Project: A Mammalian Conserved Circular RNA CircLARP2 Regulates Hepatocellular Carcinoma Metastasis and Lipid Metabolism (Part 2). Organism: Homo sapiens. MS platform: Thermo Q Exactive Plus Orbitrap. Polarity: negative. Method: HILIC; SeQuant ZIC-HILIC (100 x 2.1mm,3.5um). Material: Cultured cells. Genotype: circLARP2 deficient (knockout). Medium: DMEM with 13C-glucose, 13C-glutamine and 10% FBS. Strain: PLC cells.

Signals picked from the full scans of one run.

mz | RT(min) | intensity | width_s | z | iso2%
670.837 | 7.86 | 1.7e5 | 32 | - | -
437.363 | 7.87 | 1.4e5 | 2 | - | -
537.901 | 7.88 | 1.7e5 | 28 | - | -
469.913 | 7.88 | 1.6e5 | 37 | - | -
401.925 | 7.89 | 1.7e5 | 45 | - | -
196.937 | 7.89 | 1.5e5 | 33 | - | -
928.836 | 7.90 | 3.5e5 | 33 | - | -
725.876 | 7.90 | 2.1e5 | 15 | - | -
136.894 | 7.90 | 1.4e5 | 5 | - | -
714.844 | 7.90 | 5.0e5 | 36 | - | -
716.841 | 7.90 | 1.8e5 | 37 | - | -
230.869 | 7.90 | 1.7e5 | 17 | - | -
226.963 | 7.92 | 9.0e5 | 59 | - | -
860.848 | 7.92 | 5.9e5 | 30 | - | -
308.916 | 7.92 | 5.6e5 | 57 | - | -
430.925 | 7.92 | 4.9e5 | 47 | - | -
215.921 | 7.92 | 2.6e5 | 34 | - | -
590.902 | 7.92 | 2.0e5 | 24 | - | -
528.840 | 7.92 | 2.0e5 | 25 | - | -
460.853 | 7.92 | 2.0e5 | 34 | - | -
539.870 | 7.92 | 1.7e5 | 34 | - | -
596.827 | 7.92 | 1.7e5 | 34 | - | -
702.875 | 7.92 | 1.5e5 | 27 | - | -
568.840 | 7.92 | 1.5e5 | 32 | - | -
240.929 | 7.92 | 5.0e5 | 58 | - | -
648.854 | 7.92 | 2.2e5 | 38 | - | -
168.921 | 7.92 | 1.8e5 | 43 | - | -
500.853 | 7.92 | 1.6e5 | 20 | - | -
392.865 | 7.94 | 3.1e5 | 35 | 1 | -
521.913 | 7.95 | 4.7e5 | 57 | - | -
580.866 | 7.95 | 2.7e5 | 38 | - | -
918.807 | 7.95 | 1.8e5 | 24 | - | -
424.928 | 7.95 | 1.5e5 | 28 | - | -
784.829 | 7.95 | 1.4e5 | 8 | - | -
674.844 | 7.95 | 4.8e5 | 34 | 1 | -
498.913 | 7.95 | 3.3e5 | 34 | - | -
104.954 | 7.95 | 3.2e5 | 59 | - | -
265.950 | 7.95 | 2.1e5 | 48 | - | -
636.828 | 7.95 | 1.5e5 | 31 | - | -
102.957 | 7.96 | 7.7e5 | 7 | - | -
996.823 | 7.96 | 1.6e5 | 24 | - | -
782.832 | 7.97 | 3.9e5 | 34 | - | -
512.879 | 7.97 | 3.1e5 | 38 | - | -
850.819 | 7.97 | 2.5e5 | 34 | 1 | -
634.888 | 7.97 | 2.2e5 | 23 | - | -
488.840 | 7.97 | 1.8e5 | 25 | - | -
878.807 | 7.97 | 1.5e5 | 9 | - | -
792.860 | 7.97 | 9.3e5 | 38 | - | -
578.869 | 7.97 | 8.4e5 | 38 | - | -
646.857 | 7.97 | 6.0e5 | 37 | - | -
599.426 | 7.97 | 5.8e5 | 2 | 1 | -
129.976 | 7.97 | 3.9e5 | 57 | - | -
593.406 | 7.97 | 3.7e5 | 2 | 1 | -
454.927 | 7.97 | 2.2e5 | 53 | - | -
197.963 | 7.97 | 1.4e5 | 15 | - | -
915.600 | 7.98 | 1.4e5 | 2 | - | -
494.911 | 8.00 | 1.6e5 | 11 | - | -
102.957 | 8.01 | 7.8e5 | 9 | - | -
113.989 | 8.01 | 4.1e5 | 60 | - | -
136.894 | 8.02 | 1.4e5 | 8 | - | -
199.931 | 8.03 | 3.1e5 | 55 | - | -
132.942 | 8.05 | 3.2e5 | 40 | - | -
403.895 | 8.06 | 2.3e5 | 47 | - | -
717.520 | 8.06 | 1.8e5 | 2 | 1 | -
223.798 | 8.07 | 1.4e5 | 3 | - | -
118.926 | 8.09 | 1.4e5 | 1 | - | -
298.887 | 8.12 | 1.5e5 | 9 | - | -
113.926 | 8.12 | 2.3e5 | 34 | - | -
610.445 | 8.13 | 2.0e5 | 3 | 1 | -
690.450 | 8.15 | 1.9e5 | 2 | 1 | -
118.030 | 8.17 | 3.9e5 | 66 | - | -
341.324 | 8.18 | 2.5e5 | 3 | 1 | -
473.286 | 8.18 | 2.1e5 | 2 | 1 | -
405.298 | 8.18 | 2.1e5 | 2 | - | -
379.283 | 8.18 | 1.9e5 | 2 | 1 | -
541.273 | 8.18 | 1.6e5 | 2 | 1 | 26
651.233 | 8.18 | 1.5e5 | 2 | - | -
311.295 | 8.19 | 8.3e5 | 2 | 1 | 25
132.868 | 8.19 | 2.4e5 | 22 | - | -
447.270 | 8.19 | 2.1e5 | 2 | 1 | -
118.927 | 8.19 | 1.6e5 | 5 | - | -
515.258 | 8.19 | 1.5e5 | 3 | - | -
583.245 | 8.19 | 1.7e5 | 3 | - | -
102.957 | 8.21 | 7.4e5 | 6 | - | -
250.964 | 8.23 | 2.8e5 | 59 | - | -
425.364 | 8.23 | 1.4e5 | 2 | - | -
367.340 | 8.24 | 1.5e5 | 2 | - | -
589.901 | 8.25 | 4.2e5 | 18 | - | -
102.938 | 8.25 | 3.5e5 | 30 | - | -
386.940 | 8.25 | 1.9e5 | 42 | - | -
426.923 | 8.25 | 1.4e5 | 48 | - | -
318.952 | 8.25 | 2.9e5 | 58 | - | -
363.327 | 8.25 | 2.1e5 | 2 | 1 | -
810.819 | 8.26 | 1.9e5 | 8 | - | -
181.976 | 8.27 | 2.1e5 | 58 | - | -
288.953 | 8.27 | 1.7e5 | 56 | - | -
860.848 | 8.28 | 5.3e5 | 8 | - | -
522.914 | 8.28 | 2.0e5 | 46 | - | -
356.940 | 8.28 | 1.7e5 | 24 | - | -
763.560 | 8.30 | 1.9e5 | 3 | 1 | -
162.893 | 8.31 | 1.7e5 | 33 | - | -
223.798 | 8.31 | 2.5e5 | 2 | - | -
737.448 | 8.31 | 2.5e5 | 2 | - | -
756.519 | 8.31 | 2.4e5 | 2 | 1 | -
870.413 | 8.31 | 1.9e5 | 2 | 1 | -
705.519 | 8.31 | 1.8e5 | 2 | - | -
759.529 | 8.31 | 1.6e5 | 2 | 1 | -
599.320 | 8.31 | 1.6e5 | 17 | 1 | -
668.457 | 8.31 | 1.5e5 | 3 | - | -
221.800 | 8.31 | 1.5e5 | 4 | - | -
734.438 | 8.32 | 4.4e5 | 3 | 1 | 16
669.461 | 8.32 | 4.1e5 | 2 | 1 | 12
667.454 | 8.33 | 4.5e5 | 3 | - | -
802.426 | 8.33 | 2.6e5 | 2 | - | -
805.436 | 8.33 | 1.5e5 | 2 | 1 | -
706.503 | 8.35 | 2.2e5 | 2 | 1 | 16
709.514 | 8.35 | 1.6e5 | 2 | 1 | -
616.435 | 8.38 | 1.4e5 | 4 | - | -
121.029 | 8.40 | 3.5e5 | 42 | 1 | -
621.437 | 8.41 | 3.0e5 | 2 | 1 | -
355.322 | 8.41 | 1.8e5 | 2 | - | -
492.915 | 8.41 | 1.4e5 | 19 | - | -
102.957 | 8.42 | 6.8e5 | 8 | - | -
732.518 | 8.43 | 1.5e5 | 2 | 1 | -
761.545 | 8.44 | 3.6e5 | 2 | 1 | -
829.533 | 8.44 | 2.1e5 | 2 | 1 | -
132.923 | 8.45 | 2.4e5 | 7 | - | -
897.520 | 8.45 | 1.5e5 | 3 | - | -
763.502 | 8.46 | 2.1e5 | 2 | 1 | -
828.480 | 8.46 | 1.8e5 | 2 | 1 | 28
760.492 | 8.47 | 3.0e5 | 2 | 1 | 35
132.868 | 8.47 | 2.8e5 | 14 | - | -
134.865 | 8.47 | 1.4e5 | 17 | - | -
102.957 | 8.47 | 6.1e5 | 4 | - | -
117.919 | 8.47 | 3.5e5 | 4 | - | -
114.990 | 8.47 | 1.8e5 | 59 | - | -
132.942 | 8.48 | 2.9e5 | 3 | - | -
801.541 | 8.50 | 4.3e5 | 2 | 1 | -
811.574 | 8.50 | 4.1e5 | 2 | 1 | 56
809.568 | 8.50 | 3.7e5 | 2 | 1 | -
807.560 | 8.50 | 3.0e5 | 1 | 1 | -
869.527 | 8.50 | 2.0e5 | 2 | 1 | -
134.047 | 8.50 | 1.8e5 | 38 | - | -
798.530 | 8.50 | 1.7e5 | 2 | 1 | -
806.557 | 8.50 | 1.5e5 | 1 | - | -
877.554 | 8.51 | 2.1e5 | 2 | 1 | 85
148.061 | 8.51 | 6.6e5 | 33 | 1 | -
827.556 | 8.52 | 4.3e5 | 2 | 1 | 18
118.030 | 8.52 | 3.0e5 | 10 | - | -
824.546 | 8.52 | 2.5e5 | 3 | 1 | 35
803.528 | 8.52 | 2.0e5 | 2 | 1 | 76
730.525 | 8.52 | 2.0e5 | 2 | - | -
895.543 | 8.52 | 1.8e5 | 2 | 1 | -
807.541 | 8.52 | 1.6e5 | 2 | - | -
731.528 | 8.53 | 3.4e5 | 2 | - | -
733.535 | 8.53 | 4.9e5 | 2 | 1 | 108
741.562 | 8.53 | 4.6e5 | 2 | 1 | 99
737.549 | 8.53 | 4.5e5 | 2 | 1 | 89
745.576 | 8.53 | 3.9e5 | 2 | 1 | 62
732.532 | 8.53 | 2.8e5 | 2 | - | -
729.522 | 8.53 | 1.5e5 | 2 | - | -
786.509 | 8.53 | 1.5e5 | 3 | - | -
725.508 | 8.54 | 2.3e5 | 2 | 1 | 33
829.544 | 8.55 | 2.5e5 | 3 | 1 | 79
819.512 | 8.55 | 2.2e5 | 3 | 1 | 26
585.329 | 8.55 | 1.5e5 | 3 | 1 | 25
759.551 | 8.56 | 7.6e5 | 3 | 1 | 102
751.524 | 8.56 | 7.1e5 | 3 | 1 | 24
763.564 | 8.56 | 5.9e5 | 3 | 1 | 64
757.544 | 8.56 | 4.9e5 | 3 | - | -
758.547 | 8.56 | 4.6e5 | 3 | - | -
767.577 | 8.56 | 3.3e5 | 2 | 1 | 96
771.591 | 8.56 | 3.1e5 | 3 | 1 | 75
756.541 | 8.56 | 3.1e5 | 3 | - | -
748.514 | 8.56 | 2.6e5 | 3 | 1 | -
755.537 | 8.56 | 2.3e5 | 3 | - | -
754.534 | 8.56 | 1.8e5 | 3 | - | -
827.547 | 8.56 | 1.6e5 | 2 | - | -
165.041 | 8.56 | 1.5e5 | 2 | - | -
774.529 | 8.57 | 5.7e5 | 6 | 1 | 28
463.285 | 8.57 | 4.2e5 | 2 | 1 | -
855.560 | 8.57 | 1.8e5 | 2 | 1 | 72
781.552 | 8.57 | 1.5e5 | 3 | - | -
796.603 | 8.57 | 1.4e5 | 2 | - | -
787.573 | 8.58 | 5.5e5 | 2 | 1 | 89
785.566 | 8.58 | 4.6e5 | 3 | - | -
786.569 | 8.58 | 3.9e5 | 2 | - | -
784.563 | 8.58 | 3.4e5 | 2 | - | -
791.586 | 8.58 | 3.2e5 | 2 | 1 | 62
845.527 | 8.58 | 3.2e5 | 3 | 1 | 24
783.560 | 8.58 | 2.6e5 | 2 | - | -
782.556 | 8.58 | 2.0e5 | 3 | - | -
797.607 | 8.58 | 1.9e5 | 2 | 1 | 77
795.600 | 8.58 | 1.6e5 | 2 | - | -
842.517 | 8.58 | 1.5e5 | 7 | 1 | 23
787.522 | 8.59 | 7.0e5 | 2 | 1 | 13
729.568 | 8.59 | 5.9e5 | 2 | 1 | 79
727.562 | 8.59 | 4.6e5 | 2 | 1 | -
855.510 | 8.59 | 2.6e5 | 2 | 1 | 18
733.582 | 8.59 | 2.2e5 | 2 | 1 | 38
797.556 | 8.59 | 1.9e5 | 2 | 1 | 88
723.549 | 8.59 | 1.5e5 | 2 | 1 | -
795.549 | 8.59 | 1.4e5 | 2 | 1 | -
725.555 | 8.60 | 2.8e5 | 2 | 1 | -
748.565 | 8.60 | 2.3e5 | 3 | - | -
753.577 | 8.62 | 7.3e5 | 3 | 1 | -
736.493 | 8.62 | 5.4e5 | 2 | 1 | 20
759.597 | 8.62 | 3.4e5 | 3 | 1 | 28
751.571 | 8.62 | 3.2e5 | 3 | 1 | -
881.526 | 8.62 | 2.7e5 | 3 | 1 | -
739.503 | 8.62 | 2.3e5 | 3 | 1 | 22
749.566 | 8.62 | 1.5e5 | 4 | 1 | -
755.584 | 8.63 | 8.4e5 | 3 | 1 | 84
813.538 | 8.63 | 7.6e5 | 3 | 1 | 15
823.572 | 8.63 | 2.1e5 | 3 | 1 | 92
821.565 | 8.63 | 1.7e5 | 3 | 1 | -
803.555 | 8.66 | 7.6e5 | 4 | 1 | 16
800.545 | 8.66 | 4.0e5 | 4 | 1 | 30
871.543 | 8.66 | 2.4e5 | 6 | 1 | 21
813.588 | 8.66 | 1.6e5 | 3 | - | -
120.066 | 8.67 | 1.7e5 | 24 | - | -
754.464 | 8.67 | 1.4e5 | 4 | 1 | -
689.487 | 8.68 | 2.0e5 | 3 | 1 | 26
686.477 | 8.69 | 3.9e5 | 4 | 1 | 19
762.508 | 8.69 | 2.8e5 | 7 | 1 | -
328.904 | 8.71 | 1.5e5 | 5 | - | -
198.931 | 8.72 | 6.8e5 | 7 | - | -
520.910 | 8.72 | 5.8e5 | 4 | 1 | 5
588.898 | 8.72 | 3.7e5 | 4 | 1 | -
334.906 | 8.72 | 3.1e5 | 5 | 1 | -
306.919 | 8.72 | 2.9e5 | 4 | - | -
238.932 | 8.72 | 2.7e5 | 7 | - | -
402.894 | 8.72 | 2.6e5 | 5 | 1 | -
226.963 | 8.72 | 2.5e5 | 7 | - | -
266.919 | 8.72 | 1.9e5 | 5 | 1 | -
656.885 | 8.72 | 1.5e5 | 2 | - | -
284.877 | 8.72 | 1.5e5 | 7 | - | -
470.881 | 8.72 | 1.4e5 | 5 | 1 | -
396.891 | 8.72 | 1.4e5 | 7 | - | -
102.957 | 8.72 | 2.2e5 | 7 | - | -
596.490 | 8.73 | 2.2e5 | 2 | 1 | -
826.561 | 8.73 | 1.5e5 | 4 | - | -
815.555 | 8.74 | 1.5e5 | 2 | 1 | 25
736.492 | 8.75 | 1.6e5 | 3 | - | -
148.061 | 8.76 | 5.3e5 | 12 | - | -
371.362 | 8.76 | 3.7e5 | 2 | 1 | 21
712.493 | 8.76 | 3.2e5 | 3 | 1 | 22
829.571 | 8.76 | 1.9e5 | 5 | 1 | 32
715.503 | 8.76 | 1.6e5 | 4 | 1 | 32
369.356 | 8.76 | 6.5e5 | 2 | 1 | -
433.330 | 8.76 | 2.3e5 | 2 | 1 | 28
407.314 | 8.78 | 2.2e5 | 2 | 1 | 14
747.552 | 8.78 | 1.7e5 | 2 | 1 | 101
751.565 | 8.78 | 1.4e5 | 2 | 1 | 87
853.570 | 8.80 | 6.6e5 | 2 | 1 | 24
765.541 | 8.80 | 5.8e5 | 3 | 1 | 23
850.560 | 8.80 | 5.5e5 | 2 | 1 | 28
863.604 | 8.80 | 5.5e5 | 2 | 1 | 80
861.597 | 8.80 | 4.5e5 | 2 | 1 | -
773.566 | 8.80 | 4.3e5 | 3 | 1 | 97
771.560 | 8.80 | 3.6e5 | 3 | 1 | -
860.594 | 8.80 | 3.0e5 | 2 | - | -
762.533 | 8.80 | 2.9e5 | 4 | 1 | 25
859.591 | 8.80 | 2.8e5 | 2 | - | -
777.580 | 8.80 | 2.7e5 | 3 | 1 | 72
879.587 | 8.80 | 2.4e5 | 3 | 1 | 34
770.557 | 8.80 | 2.3e5 | 3 | - | -
867.617 | 8.80 | 2.1e5 | 2 | 1 | 31
769.553 | 8.80 | 1.9e5 | 3 | - | -
858.587 | 8.80 | 1.7e5 | 3 | - | -
876.575 | 8.80 | 1.7e5 | 3 | 1 | 37
768.550 | 8.80 | 1.5e5 | 3 | - | -
781.593 | 8.80 | 1.4e5 | 3 | 1 | 104
791.556 | 8.82 | 3.7e5 | 5 | 1 | 23
694.482 | 8.82 | 2.6e5 | 3 | 1 | 13
788.548 | 8.82 | 2.1e5 | 5 | 1 | 31
736.568 | 8.82 | 1.5e5 | 2 | - | -
452.923 | 8.83 | 1.6e5 | 2 | - | -
316.948 | 8.84 | 6.9e5 | 2 | - | -
180.973 | 8.84 | 6.3e5 | 3 | 1 | -
384.935 | 8.84 | 2.6e5 | 2 | 1 | -
198.931 | 8.84 | 2.3e5 | 7 | - | -
708.519 | 8.84 | 1.5e5 | 2 | 1 | 15
734.532 | 8.84 | 1.9e5 | 2 | 1 | 28
737.542 | 8.85 | 1.6e5 | 2 | 1 | -
750.508 | 8.85 | 1.4e5 | 3 | 1 | 25
801.539 | 8.86 | 4.8e5 | 3 | 1 | -
869.526 | 8.86 | 1.7e5 | 3 | 1 | -
743.584 | 8.86 | 3.8e5 | 2 | 1 | 90
747.599 | 8.86 | 1.5e5 | 3 | 1 | 34
741.578 | 8.87 | 3.4e5 | 3 | 1 | -
739.572 | 8.87 | 2.0e5 | 2 | 1 | -
774.529 | 8.87 | 1.4e5 | 2 | 1 | 16
777.539 | 8.87 | 1.4e5 | 2 | 1 | -
564.512 | 8.87 | 5.9e5 | 2 | 1 | -
566.519 | 8.87 | 4.7e5 | 2 | 1 | -
562.506 | 8.87 | 4.6e5 | 2 | 1 | -
568.526 | 8.87 | 2.5e5 | 2 | 1 | -
811.577 | 8.87 | 1.4e5 | 4 | 1 | -
560.499 | 8.88 | 2.3e5 | 2 | 1 | -
644.466 | 8.88 | 2.1e5 | 3 | 1 | 15
773.544 | 8.90 | 4.3e5 | 2 | - | -
830.496 | 8.90 | 3.9e5 | 3 | 1 | 37
772.541 | 8.90 | 3.6e5 | 2 | - | -
774.550 | 8.90 | 3.6e5 | 2 | - | -
771.538 | 8.90 | 3.1e5 | 2 | - | -
165.041 | 8.90 | 1.5e5 | 2 | - | -
187.942 | 8.90 | 1.5e5 | 29 | - | -
590.528 | 8.90 | 8.1e5 | 2 | 1 | -
592.535 | 8.90 | 6.9e5 | 2 | 1 | -
588.521 | 8.90 | 6.1e5 | 2 | 1 | -
775.552 | 8.90 | 5.1e5 | 2 | - | -
777.559 | 8.90 | 3.9e5 | 2 | 1 | -
594.542 | 8.90 | 3.5e5 | 2 | 1 | -
586.515 | 8.90 | 3.3e5 | 3 | 1 | -
833.505 | 8.90 | 2.1e5 | 3 | 1 | 38
584.508 | 8.90 | 1.5e5 | 2 | 1 | -
856.510 | 8.91 | 3.3e5 | 3 | 1 | 34
570.466 | 8.91 | 2.4e5 | 2 | 1 | 27
666.441 | 8.91 | 2.2e5 | 2 | 1 | 18
859.519 | 8.92 | 1.7e5 | 3 | - | -
217.952 | 8.93 | 1.5e5 | 28 | - | -
452.923 | 8.93 | 1.4e5 | 2 | - | -
763.561 | 8.94 | 2.3e5 | 2 | 1 | -
854.583 | 8.95 | 1.8e5 | 4 | - | -
852.576 | 8.95 | 5.3e5 | 4 | - | -
857.593 | 8.95 | 2.7e5 | 4 | 1 | -
865.620 | 8.95 | 1.6e5 | 4 | 1 | -
855.587 | 8.97 | 8.3e5 | 4 | 1 | -
764.519 | 8.97 | 8.0e5 | 2 | - | -
835.594 | 8.97 | 8.0e5 | 3 | - | -
708.497 | 8.97 | 7.7e5 | 2 | 1 | 15
843.618 | 8.97 | 7.5e5 | 3 | 1 | 23
749.522 | 8.97 | 7.5e5 | 2 | 1 | 29
766.578 | 8.97 | 6.2e5 | 2 | 1 | 14
670.482 | 8.97 | 6.1e5 | 2 | 1 | 12
834.590 | 8.97 | 5.3e5 | 2 | - | -
767.528 | 8.97 | 4.2e5 | 3 | 1 | 45
733.541 | 8.97 | 4.2e5 | 2 | 1 | 81
833.584 | 8.97 | 4.1e5 | 2 | - | -
731.533 | 8.97 | 3.8e5 | 3 | 1 | -
772.541 | 8.97 | 3.7e5 | 2 | - | -
853.580 | 8.97 | 3.5e5 | 4 | - | -
770.535 | 8.97 | 2.7e5 | 2 | - | -
674.475 | 8.97 | 1.7e5 | 2 | 1 | -
867.627 | 8.97 | 1.5e5 | 4 | 1 | -
179.038 | 8.97 | 1.5e5 | 4 | - | -
800.562 | 8.97 | 1.4e5 | 2 | - | -
552.331 | 8.97 | 1.3e5 | 3 | - | -
726.509 | 8.97 | 7.5e5 | 2 | 1 | 24
760.559 | 8.97 | 6.6e5 | 2 | 1 | 22
700.492 | 8.97 | 5.1e5 | 3 | 1 | 23
729.520 | 8.97 | 5.0e5 | 2 | 1 | -
283.264 | 8.97 | 4.7e5 | 3 | 1 | -
255.233 | 8.97 | 4.5e5 | 3 | 1 | -
715.503 | 8.97 | 4.5e5 | 2 | 1 | 35
351.251 | 8.97 | 4.5e5 | 3 | 1 | -
703.502 | 8.97 | 3.7e5 | 2 | 1 | 23
696.497 | 8.97 | 3.2e5 | 2 | 1 | -
686.476 | 8.97 | 3.0e5 | 2 | 1 | 27
644.466 | 8.97 | 2.5e5 | 2 | 1 | 21
714.553 | 8.97 | 2.4e5 | 2 | 1 | -
132.923 | 8.97 | 1.8e5 | 4 | - | -
737.554 | 8.97 | 1.7e5 | 2 | 1 | 24
712.492 | 8.98 | 9.0e5 | 2 | 1 | 27
741.518 | 8.98 | 7.2e5 | 3 | 1 | 36
131.944 | 8.98 | 6.8e5 | 7 | 1 | -
323.220 | 8.98 | 4.0e5 | 3 | 1 | -
128.950 | 8.98 | 2.5e5 | 3 | - | -
156.981 | 8.98 | 2.3e5 | 7 | - | -
223.798 | 8.98 | 1.9e5 | 2 | - | -
221.800 | 8.98 | 1.4e5 | 2 | - | -
159.975 | 8.99 | 5.1e5 | 7 | 1 | -
197.049 | 8.99 | 3.5e5 | 4 | - | -
117.919 | 8.99 | 3.2e5 | 7 | - | -
195.033 | 8.99 | 3.2e5 | 4 | 1 | -
834.564 | 8.99 | 2.7e5 | 2 | - | -
485.272 | 8.99 | 1.7e5 | 4 | - | -
860.579 | 8.99 | 1.5e5 | 2 | 1 | -
377.273 | 8.99 | 1.4e5 | 4 | - | -
486.279 | 8.99 | 1.5e5 | 4 | - | -
819.618 | 9.00 | 2.5e5 | 2 | 1 | 43
783.568 | 9.00 | 2.1e5 | 5 | - | -
812.594 | 9.00 | 1.9e5 | 2 | - | -
789.588 | 9.00 | 7.0e5 | 6 | 1 | 79
802.561 | 9.00 | 6.6e5 | 2 | 1 | 38
787.582 | 9.00 | 6.0e5 | 6 | 1 | -
779.554 | 9.00 | 5.8e5 | 7 | 1 | 38
519.405 | 9.00 | 4.8e5 | 2 | 1 | 11
786.578 | 9.00 | 4.5e5 | 6 | - | -
785.575 | 9.00 | 4.3e5 | 6 | - | -
815.604 | 9.00 | 4.1e5 | 2 | 1 | 95
784.572 | 9.00 | 2.7e5 | 6 | - | -
813.598 | 9.00 | 2.7e5 | 2 | - | -
814.600 | 9.00 | 2.6e5 | 2 | - | -
799.622 | 9.00 | 2.3e5 | 5 | - | -
763.572 | 9.00 | 1.9e5 | 2 | 1 | 81
811.591 | 9.00 | 1.6e5 | 2 | - | -
796.612 | 9.00 | 1.5e5 | 5 | - | -
810.588 | 9.00 | 1.4e5 | 2 | - | -
